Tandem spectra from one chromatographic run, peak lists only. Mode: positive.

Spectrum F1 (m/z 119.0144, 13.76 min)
mz	Rel. Int.
76.999	98
86.002	60
87.970	46
89.963	54
96.010	102
99.008	80
107.013	112
108.016	999
109.961	62
112.956	54
113.966	114
116.028	56
117.011	62
119.013	122

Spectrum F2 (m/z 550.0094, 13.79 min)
mz	Rel. Int.
115.960	80
133.972	54
438.789	37
461.375	40
484.108	65
518.487	49
525.992	47
526.994	999
527.492	261
527.996	79
536.010	37
536.998	39
537.987	45
538.508	124

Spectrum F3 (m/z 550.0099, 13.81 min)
mz	Rel. Int.
115.958	374
133.968	222
280.312	105
319.928	87
369.658	89
373.925	87
493.856	89
500.550	97
526.990	999
527.495	275
527.992	97
531.506	113
538.479	99
538.996	228

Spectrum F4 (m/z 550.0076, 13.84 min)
mz	Rel. Int.
115.960	227
133.969	106
151.982	57
184.954	42
229.925	43
470.982	94
471.976	43
506.869	44
525.997	45
526.933	47
526.995	999
527.492	118
527.997	84
538.496	50

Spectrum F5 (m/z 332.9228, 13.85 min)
mz	Rel. Int.
178.879	242
202.893	332
204.891	191
222.896	225
227.002	170
236.877	480
240.905	213
281.913	646
284.878	174
286.876	217
290.891	298
308.899	612
309.904	999
310.903	208

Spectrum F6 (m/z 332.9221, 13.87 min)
mz	Rel. Int.
190.869	264
204.889	383
214.882	321
222.898	511
236.877	453
245.893	440
254.882	238
263.900	255
281.910	352
291.902	277
308.901	493
309.907	999
310.897	436
326.922	229

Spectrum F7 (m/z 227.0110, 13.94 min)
mz	Rel. Int.
98.976	781
113.966	608
116.984	225
125.984	464
127.976	232
133.977	144
140.002	630
143.961	210
157.990	291
158.013	999
176.019	232
181.028	203
185.985	240
186.010	195

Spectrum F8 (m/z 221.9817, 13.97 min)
mz	Rel. Int.
115.964	131
131.971	127
139.960	266
141.958	912
154.962	135
157.973	404
159.972	999
168.964	151
174.993	210
180.994	135
182.985	571
188.980	159
198.963	222
209.030	143

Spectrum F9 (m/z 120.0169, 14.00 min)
mz	Rel. Int.
87.003	124
87.935	86
89.966	205
90.899	110
97.950	167
98.947	239
99.008	139
102.056	182
102.967	91
108.014	999
109.013	335
111.968	354
113.964	994
118.015	205

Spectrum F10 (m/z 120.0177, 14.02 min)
mz	Rel. Int.
96.010	78
97.950	62
99.913	78
108.015	999
108.042	64
109.017	75
111.967	51
113.942	86
113.963	360
114.962	56
114.980	126
117.015	89
117.943	43
118.017	40

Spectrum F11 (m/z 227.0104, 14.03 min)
mz	Rel. Int.
98.975	827
113.965	218
117.982	214
131.977	264
140.002	999
144.983	281
157.987	449
158.013	600
161.970	197
162.995	248
185.989	403
186.953	256
202.986	260
204.008	222

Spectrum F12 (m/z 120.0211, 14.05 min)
mz	Rel. Int.
85.007	170
96.005	156
98.941	185
106.020	104
107.996	137
108.014	999
109.023	109
110.986	151
112.980	383
113.962	431
113.982	156
117.014	436
118.010	147
118.024	185

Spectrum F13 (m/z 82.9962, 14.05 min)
mz	Rel. Int.
78.000	845
80.038	999
80.519	884

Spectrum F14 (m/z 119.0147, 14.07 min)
mz	Rel. Int.
76.930	142
94.943	480
97.952	189
99.962	165
107.028	291
107.928	142
108.015	999
112.975	370
114.969	315
115.962	173
119.012	464

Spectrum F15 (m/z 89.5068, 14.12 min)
mz	Rel. Int.
77.001	25
77.999	128
86.005	116
87.004	999

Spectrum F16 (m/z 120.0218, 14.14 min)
mz	Rel. Int.
86.004	80
94.007	120
96.008	102
96.994	71
97.032	71
99.013	102
99.957	55
108.017	999
108.038	120
110.026	71
111.966	296
112.984	92
113.963	157
117.016	170

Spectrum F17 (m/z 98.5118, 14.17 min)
mz	Rel. Int.
78.000	139
86.008	45
87.004	999
90.947	38
95.008	50
96.007	185
97.010	45

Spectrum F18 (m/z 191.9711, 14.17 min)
mz	Rel. Int.
108.913	146
131.949	120
132.958	817
134.960	78
142.954	100
146.993	87
149.956	82
150.970	107
164.982	98
168.948	127
172.003	78
173.962	260
174.961	98
191.972	999

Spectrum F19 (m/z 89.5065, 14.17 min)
mz	Rel. Int.
77.001	32
77.999	181
82.997	62
86.006	118
87.004	999

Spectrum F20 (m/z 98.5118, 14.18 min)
mz	Rel. Int.
77.000	51
77.968	46
77.998	346
86.007	145
87.004	999
88.003	94
90.005	95
90.950	69
95.015	101
96.009	931
97.008	158

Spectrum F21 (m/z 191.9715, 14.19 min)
mz	Rel. Int.
108.955	90
116.926	85
132.958	999
142.953	260
148.978	172
149.958	183
150.937	129
150.969	684
161.962	90
162.970	156
168.942	115
173.963	271
176.964	93
191.970	690

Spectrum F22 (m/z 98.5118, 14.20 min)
mz	Rel. Int.
77.999	214
79.000	49
82.995	52
86.009	74
87.004	999
88.004	52
88.951	26
89.964	31
90.931	20
96.009	766

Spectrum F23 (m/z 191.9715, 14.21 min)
mz	Rel. Int.
105.969	66
131.954	78
132.959	446
142.953	88
146.016	70
149.956	193
150.969	127
155.972	72
168.943	141
171.173	84
173.959	255
173.987	193
174.968	70
191.971	999

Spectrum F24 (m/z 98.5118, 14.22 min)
mz	Rel. Int.
74.952	63
75.949	63
77.000	75
77.998	167
82.998	81
87.005	999
87.991	109
90.945	72
96.009	731

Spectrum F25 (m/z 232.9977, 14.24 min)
mz	Rel. Int.
132.960	806
142.951	317
144.958	228
150.970	341
175.020	213
190.961	623
190.989	297
191.979	999
192.974	480
209.988	410
210.969	628
212.008	203
214.985	495
232.998	228

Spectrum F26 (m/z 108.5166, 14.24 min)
mz	Rel. Int.
76.010	168
76.988	157
77.002	253
77.997	342
78.103	191
86.005	157
87.004	999
96.012	118
98.015	129
99.947	180
104.017	67

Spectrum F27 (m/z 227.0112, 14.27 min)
mz	Rel. Int.
84.961	276
98.975	449
113.963	270
140.002	672
143.954	195
143.995	210
158.010	999
162.991	232
168.041	138
176.017	204
185.986	148
186.004	166
186.956	132
204.012	333

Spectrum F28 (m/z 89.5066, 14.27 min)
mz	Rel. Int.
77.999	66
86.008	38
86.942	28
87.004	999
88.004	26

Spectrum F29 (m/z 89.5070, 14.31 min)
mz	Rel. Int.
77.999	253
79.016	25
82.995	44
86.008	128
87.004	999

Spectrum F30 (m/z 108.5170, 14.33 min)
mz	Rel. Int.
86.003	362
87.004	999
90.947	99
105.014	176

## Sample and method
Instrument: maXis
Run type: pooled QC
Study: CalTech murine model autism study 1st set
